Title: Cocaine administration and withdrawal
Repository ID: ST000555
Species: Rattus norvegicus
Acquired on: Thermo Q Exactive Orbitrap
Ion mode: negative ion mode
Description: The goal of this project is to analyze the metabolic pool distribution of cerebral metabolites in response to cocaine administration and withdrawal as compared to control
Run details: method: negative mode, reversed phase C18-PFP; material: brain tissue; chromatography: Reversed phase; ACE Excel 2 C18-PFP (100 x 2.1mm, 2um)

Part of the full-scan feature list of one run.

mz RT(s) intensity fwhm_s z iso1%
438.4 271 7.6e3 2 - -
166.2 272 3.3e4 2 - -
355.3 272 2.4e4 2 - -
424.3 272 1.4e4 3 - -
982.8 272 6.8e3 4 - -
439.2 272 6.0e3 4 - -
227.2 272 9.7e3 3 - -
877.5 272 9.5e3 3 1 45
367.2 272 9.2e3 3 - -
461.2 272 6.4e3 2 - -
341.2 273 3.7e4 2 1 17
444.3 273 2.9e4 2 1 24
466.2 273 6.8e3 2 - -
845.2 273 6.2e3 4 1 33
436.3 273 1.5e4 2 1 41
425.2 273 9.6e3 4 1 38
101.0 273 8.8e3 110 - -
211.1 274 1.8e4 2 1 25
174.3 274 9.5e3 1 - -
736.3 274 7.1e3 3 1 54
246.1 274 6.1e3 3 - -
397.3 275 2.7e4 2 1 25
283.2 275 1.4e4 3 1 25
554.2 275 1.1e4 2 - -
215.2 275 9.5e3 2 - -
307.2 275 1.6e4 2 1 25
403.2 275 8.4e3 2 - -
972.6 275 6.6e3 2 - -
338.2 276 9.4e3 6 - -
383.3 276 6.6e3 3 - -
360.3 276 6.1e3 5 - -
476.3 276 9.6e3 2 1 42
926.0 276 5.9e3 5 - -
424.3 276 1.7e4 4 - -
474.3 276 1.3e4 7 - -
423.3 276 1.2e4 2 - -
446.3 276 1.1e4 4 - -
497.3 276 7.5e3 2 - -
530.3 276 5.4e3 5 - -
898.9 277 1.9e4 2 - -
262.1 277 1.3e4 2 - -
366.2 277 1.0e4 6 - -
278.2 277 7.5e3 3 - -
793.5 277 6.6e3 5 - -
557.9 277 6.6e3 6 - -
419.1 277 6.4e3 2 - -
264.2 277 5.9e3 3 - -
484.7 277 5.3e3 3 - -
239.2 277 3.0e4 2 1 21
452.2 277 2.7e4 5 1 27
770.5 277 8.0e3 2 - -
529.7 277 7.4e3 2 - -
621.5 278 2.8e4 2 1 43
291.1 278 7.7e3 5 - -
909.5 278 5.6e3 3 - -
297.2 278 5.4e3 3 - -
475.3 278 5.4e3 7 - -
463.4 278 6.9e3 3 - -
585.2 278 6.3e3 5 - -
377.0 279 4.2e4 2 1 21
587.0 279 2.5e4 2 1 59
609.4 279 1.5e4 2 - -
399.1 279 1.3e4 2 - -
586.4 279 1.1e4 1 - -
610.4 279 9.7e3 2 1 61
236.1 279 6.7e3 2 - -
421.3 279 6.0e3 3 - -
907.1 279 5.7e3 4 - -
627.2 279 8.8e3 3 1 49
221.2 279 8.3e3 3 - -
649.4 279 7.9e3 2 - -
506.2 279 7.3e3 4 - -
671.2 279 6.0e3 3 - -
960.4 279 5.4e3 4 - -
470.3 279 5.3e3 3 - -
672.2 279 5.3e3 3 - -
299.3 280 2.2e4 2 1 24
667.4 280 1.5e4 3 1 62
644.8 280 1.1e4 4 - -
373.2 280 8.5e3 3 - -
457.2 280 8.3e3 5 - -
391.3 280 6.2e3 3 - -
771.2 280 6.1e3 3 - -
777.0 280 5.2e3 2 1 59
149.1 280 5.2e3 2 - -
417.0 280 3.4e4 2 1 21
439.3 280 1.5e4 3 - -
689.4 280 1.2e4 2 1 70
351.2 280 8.4e3 3 - -
457.5 280 7.5e3 3 - -
772.4 280 7.0e3 3 - -
795.3 280 6.2e3 2 - -
650.4 280 5.7e3 2 - -
388.2 281 6.9e3 9 - -
958.1 281 6.1e3 3 - -
498.3 281 7.9e3 3 - -
593.2 281 7.6e3 2 1 46
414.2 281 5.9e3 5 - -
364.3 282 3.2e4 2 1 29
253.2 282 1.3e4 2 - -
